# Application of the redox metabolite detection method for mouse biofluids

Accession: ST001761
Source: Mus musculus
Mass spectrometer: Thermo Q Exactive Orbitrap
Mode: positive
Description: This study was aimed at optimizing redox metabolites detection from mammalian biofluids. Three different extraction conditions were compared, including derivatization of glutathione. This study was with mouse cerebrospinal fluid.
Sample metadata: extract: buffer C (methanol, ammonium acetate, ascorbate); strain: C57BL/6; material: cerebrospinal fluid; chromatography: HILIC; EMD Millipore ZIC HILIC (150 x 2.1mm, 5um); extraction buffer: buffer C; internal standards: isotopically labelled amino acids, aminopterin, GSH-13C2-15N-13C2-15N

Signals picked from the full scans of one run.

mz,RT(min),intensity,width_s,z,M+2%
464.373,11.21,1.4e5,203,-,-
249.108,11.21,1.3e5,9,-,-
572.488,11.21,1.2e5,134,1,-
274.975,11.25,1.5e5,33,-,-
139.018,11.36,1.2e5,11,-,-
74.096,11.54,5.3e6,13,-,-
164.067,11.61,1.5e5,416,-,-
156.948,11.65,1.7e5,18,-,-
436.341,11.65,1.4e5,230,-,-
217.007,11.65,1.0e5,20,-,-
174.998,11.65,1.0e5,20,-,-
74.096,11.69,5.5e6,13,-,-
232.984,11.69,8.4e4,15,-,-
114.091,11.80,4.7e5,9,-,-
619.166,11.83,2.4e5,13,1,-
142.939,11.87,2.2e5,18,-,-
262.888,11.87,9.6e4,13,-,-
164.920,11.90,2.4e5,20,-,-
180.087,11.90,9.5e4,57,-,-
203.150,12.05,8.5e4,22,-,-
135.101,12.16,3.7e5,15,-,-
139.018,12.20,1.3e5,48,-,-
74.096,12.27,5.2e6,18,-,-
139.018,12.34,1.5e5,24,-,-
135.102,12.38,3.9e5,39,-,-
141.051,12.45,8.8e4,456,-,-
74.096,12.53,4.0e6,11,-,-
189.160,12.78,3.9e5,22,1,-
139.018,12.82,1.3e5,13,-,-
74.096,12.85,3.6e6,13,-,-
123.040,12.96,2.6e5,452,-,-
74.096,13.00,3.6e6,11,-,-
135.101,13.00,3.9e5,11,-,-
191.139,13.00,3.5e5,20,-,-
139.018,13.11,1.1e5,18,-,-
74.096,13.15,3.4e6,11,-,-
128.953,13.29,7.6e5,107,-,-
135.102,13.29,3.9e5,37,-,-
74.096,13.33,3.8e6,7,1,-
74.096,13.44,3.5e6,15,-,-
139.018,13.47,1.3e5,18,-,-
165.087,13.55,5.5e5,7,-,-
249.108,13.55,3.1e5,7,-,-
162.076,13.55,2.5e5,15,-,-
221.003,13.55,1.0e5,13,-,-
74.096,13.66,4.5e6,15,-,-
157.170,13.66,2.4e5,73,1,-
114.091,13.69,4.6e5,77,-,-
75.100,13.77,1.9e5,23,-,-
130.086,13.91,3.1e5,9,-,-
135.102,13.95,3.7e5,27,-,-
97.991,13.99,1.5e5,396,-,-
139.018,13.99,1.2e5,17,-,-
74.096,14.10,3.8e6,18,-,-
147.113,14.12,1.2e6,21,1,-
130.086,14.12,7.0e5,17,1,-
155.127,14.15,5.4e5,22,-,-
137.103,14.15,2.5e5,22,-,-
191.077,14.15,9.7e4,22,-,-
74.096,14.25,5.2e6,8,-,-
135.102,14.25,3.7e5,11,-,-
246.181,14.25,1.3e5,21,-,-
74.096,14.37,5.2e6,8,-,-
175.119,14.42,1.2e6,8,-,-
135.102,14.50,3.9e5,14,-,-
139.018,14.50,1.2e5,17,-,-
162.929,14.62,1.0e5,344,-,-
128.953,14.68,7.4e5,142,-,-
135.101,14.68,4.0e5,6,-,-
74.096,14.70,5.8e6,15,1,-
175.119,14.70,5.1e6,17,1,1
114.091,14.70,4.9e5,20,-,-
176.116,14.70,8.6e4,26,-,-
185.127,14.73,4.6e6,30,-,-
184.124,14.73,2.2e5,30,-,-
74.096,14.85,4.9e6,6,-,-
74.096,14.98,4.8e6,5,1,-
74.096,15.00,5.8e6,23,1,-
139.123,15.00,4.2e5,47,-,-
136.950,15.13,1.1e5,433,-,-
139.018,15.30,1.1e5,14,-,-
114.091,15.40,4.5e5,6,-,-
139.123,15.40,4.4e5,17,-,-
135.102,15.45,3.9e5,30,-,-
114.091,15.50,4.7e5,9,-,-
139.018,15.50,1.2e5,18,-,-
74.096,15.53,5.2e6,17,-,-
135.101,15.58,3.9e5,8,-,-
135.102,15.71,4.2e5,11,-,-
139.018,15.71,1.1e5,14,-,-
114.091,15.73,4.6e5,17,-,-
139.123,15.76,5.1e5,18,-,-
139.123,15.83,6.0e5,11,-,-
74.096,15.86,5.0e6,26,-,-
74.096,15.96,4.3e6,6,-,-
135.101,15.96,4.0e5,27,-,-
139.018,15.98,9.8e4,11,-,-
74.096,16.13,4.4e6,8,-,-
113.107,16.21,2.4e5,94,-,-
139.123,16.31,5.9e5,15,-,-
74.096,16.36,5.0e6,30,1,-
102.128,16.36,1.8e5,35,-,-
139.018,16.36,9.7e4,11,-,-
135.102,16.46,3.9e5,30,-,-
139.123,16.49,6.7e5,24,-,-
143.040,16.51,2.1e5,134,-,-
114.091,16.61,4.7e5,20,-,-
74.096,16.71,3.6e6,8,-,-
139.018,16.74,9.9e4,12,-,-
74.096,16.84,4.5e6,14,-,-
139.123,16.84,6.2e5,11,-,-
102.128,16.84,1.5e5,36,-,-
135.101,16.91,4.0e5,23,-,-
74.096,17.04,3.9e6,9,-,-
114.091,17.06,4.7e5,15,-,-
139.018,17.11,9.5e4,20,-,-
139.018,17.21,9.6e4,33,-,-
135.101,17.34,3.7e5,15,-,-
351.937,17.34,8.5e4,211,-,-
114.091,17.37,4.9e5,12,-,-
139.123,17.42,6.5e5,15,-,-
135.101,17.47,3.5e5,18,-,-
233.967,17.47,8.4e4,190,-,-
114.091,17.52,4.6e5,6,-,-
339.264,17.54,2.0e5,321,-,-
143.040,17.69,2.7e5,60,-,-
274.994,17.72,8.4e4,199,-,-
143.039,17.82,2.9e5,9,-,-
198.001,17.82,1.5e5,213,-,-
139.018,17.89,9.9e4,17,-,-
139.123,17.97,6.3e5,32,-,-
114.091,17.97,4.5e5,18,-,-
74.096,17.99,3.8e6,14,-,-
135.102,18.02,3.9e5,41,-,-
143.040,18.02,2.9e5,23,-,-
297.960,18.02,1.0e5,220,-,-
273.960,18.12,1.0e5,187,-,-
114.091,18.15,4.7e5,39,-,-
74.096,18.20,3.5e6,18,-,-
139.123,18.20,6.3e5,35,-,-
374.903,18.20,1.5e5,225,-,-
143.040,18.37,2.9e5,9,-,-
139.018,18.37,8.6e4,11,-,-
74.096,18.42,3.2e6,11,-,-
135.101,18.47,3.8e5,6,-,-
143.040,18.47,3.0e5,12,-,-
197.017,18.50,1.2e5,199,-,-
274.944,18.50,1.1e5,172,-,-
165.087,18.57,9.2e4,45,-,-
135.102,18.62,3.7e5,17,-,-
74.096,18.65,3.3e6,12,-,-
128.953,18.70,9.4e5,65,-,-
74.096,18.90,3.9e6,30,-,-
139.123,18.90,6.9e5,26,-,-
135.102,18.90,3.8e5,27,-,-
194.085,18.90,1.5e5,192,-,-
296.926,18.95,1.7e5,164,-,-
202.921,19.00,2.0e5,60,-,-
218.949,19.00,1.4e5,53,-,-
186.944,19.00,1.0e5,57,-,-
308.885,19.10,1.1e5,18,-,-
268.893,19.10,1.0e5,24,-,-
374.857,19.10,9.4e4,15,-,-
484.895,19.10,8.8e4,74,-,-
226.936,19.10,8.5e4,18,-,-
180.964,19.13,1.6e5,81,-,-
128.953,19.23,8.7e6,12,-,-
114.091,19.23,4.8e5,12,-,-
135.101,19.33,3.8e5,8,-,-
128.953,19.40,2.1e7,11,-,-
645.810,19.40,8.6e4,48,-,-
135.101,19.45,4.3e5,14,-,-
738.811,19.48,9.8e4,48,-,-
128.948,19.50,2.7e5,15,-,-
720.774,19.50,1.8e5,48,-,-
499.827,19.50,1.2e5,45,-,-
398.884,19.50,1.1e5,47,-,-
316.188,19.55,1.2e5,62,-,-
855.765,19.55,8.3e4,42,-,-
804.757,19.58,1.8e5,47,-,-
718.801,19.58,8.8e4,47,-,-
802.783,19.58,8.3e4,45,-,-
128.953,19.60,3.3e7,12,1,1
446.845,19.60,1.3e6,45,1,3
658.774,19.60,4.9e5,47,1,-
252.928,19.60,4.4e5,36,-,-
636.792,19.60,3.5e5,45,-,-
530.828,19.60,3.3e5,45,1,-
592.802,19.60,3.3e5,50,1,30
698.791,19.60,2.1e5,45,-,-
581.837,19.60,1.0e5,42,-,-
667.793,19.60,1.0e5,41,-,-
751.773,19.60,9.9e4,42,-,-
678.768,19.60,9.8e4,20,-,-
634.819,19.60,9.3e4,47,-,-
341.885,19.60,9.3e4,38,-,-
729.793,19.60,9.2e4,29,-,-
928.757,19.60,9.1e4,38,-,-
749.801,19.60,8.7e4,30,-,-
274.910,19.63,5.1e6,36,-,-
552.810,19.63,8.6e5,50,1,3
486.838,19.63,8.1e5,48,1,-
424.864,19.63,5.3e5,38,1,-
314.902,19.63,4.2e5,36,-,-
358.892,19.63,3.3e5,42,-,-
614.810,19.63,2.9e5,48,-,-
570.846,19.63,2.1e5,41,-,-
764.737,19.63,1.8e5,51,1,-
654.828,19.63,1.8e5,44,-,-
420.866,19.63,1.7e5,54,-,-
826.738,19.63,1.5e5,48,-,-
605.792,19.63,1.5e5,47,-,-
844.774,19.63,1.1e5,39,-,-
760.792,19.63,1.1e5,44,-,-
583.810,19.63,1.0e5,33,-,-
665.819,19.63,1.0e5,45,-,-
822.792,19.63,9.4e4,47,-,-
656.801,19.63,9.0e4,48,-,-
771.783,19.63,8.6e4,44,-,-
707.810,19.63,8.5e4,44,-,-
234.917,19.65,6.9e6,33,1,1
168.946,19.65,3.6e6,33,-,-
380.874,19.65,1.6e6,42,1,3
208.938,19.65,7.3e5,33,-,-
114.091,19.65,5.6e5,57,-,-
402.882,19.65,5.2e5,35,1,-
135.101,19.65,4.5e5,17,-,-
234.077,19.65,2.9e5,57,1,-
128.949,19.65,2.8e5,21,-,-
128.949,19.65,2.7e5,32,-,-
464.882,19.65,1.8e5,35,-,-
212.033,19.65,1.7e5,41,-,-
157.083,19.65,1.3e5,38,-,-
425.287,19.65,1.0e5,39,1,-
833.784,19.65,9.4e4,44,-,-
709.782,19.65,9.0e4,42,-,-
519.839,19.65,8.7e4,36,-,-
687.800,19.65,8.5e4,48,-,-
340.881,19.68,2.5e6,36,-,-
318.899,19.68,7.5e5,35,1,-
296.917,19.68,4.7e5,32,-,-
676.810,19.68,2.0e5,50,1,-
486.864,19.68,2.0e5,36,-,-
354.895,19.68,1.8e5,41,-,-
541.819,19.68,1.8e5,48,-,-
782.774,19.68,1.7e5,44,1,-
742.756,19.68,1.2e5,51,-,-
632.846,19.68,1.1e5,38,-,-
603.819,19.68,9.8e4,24,-,-
212.935,19.68,9.1e4,32,-,-
906.775,19.68,8.5e4,45,-,-
592.828,19.70,2.4e5,48,-,-
275.913,19.70,1.5e5,35,-,-
698.764,19.70,1.4e5,51,-,-
380.899,19.70,1.1e5,30,-,-
508.846,19.73,2.8e5,45,-,-
128.958,19.73,2.3e5,30,-,-
561.828,19.73,1.1e5,38,-,-
526.883,19.73,1.0e5,36,-,-
625.785,19.75,1.1e5,50,-,-
128.960,19.75,9.8e4,32,-,-
128.957,19.78,1.4e5,30,-,-
813.775,19.78,8.3e4,48,-,-
74.096,20.08,2.4e6,11,-,-
286.928,20.08,9.4e4,26,-,-
250.891,20.21,2.7e5,29,-,-
356.855,20.21,1.4e5,18,-,-
396.848,20.21,1.2e5,20,-,-
290.884,20.23,2.4e5,21,-,-
144.927,20.28,1.1e6,15,-,-
184.920,20.28,1.4e5,41,-,-
139.123,20.31,5.9e5,12,-,-
74.096,20.43,3.6e6,24,-,-
306.858,20.43,8.6e4,30,-,-
135.102,20.46,3.6e5,36,-,-
266.865,20.48,1.3e5,32,-,-
114.091,20.51,4.5e5,24,-,-
332.162,20.53,1.0e5,44,1,-
250.051,20.56,3.6e5,48,-,-
143.040,20.56,2.7e5,57,-,-
160.901,20.58,5.1e5,29,-,-
176.875,20.58,8.5e4,20,-,-
114.091,20.63,4.7e5,17,-,-
135.102,20.86,3.4e5,6,-,-
114.091,20.91,4.4e5,6,-,-
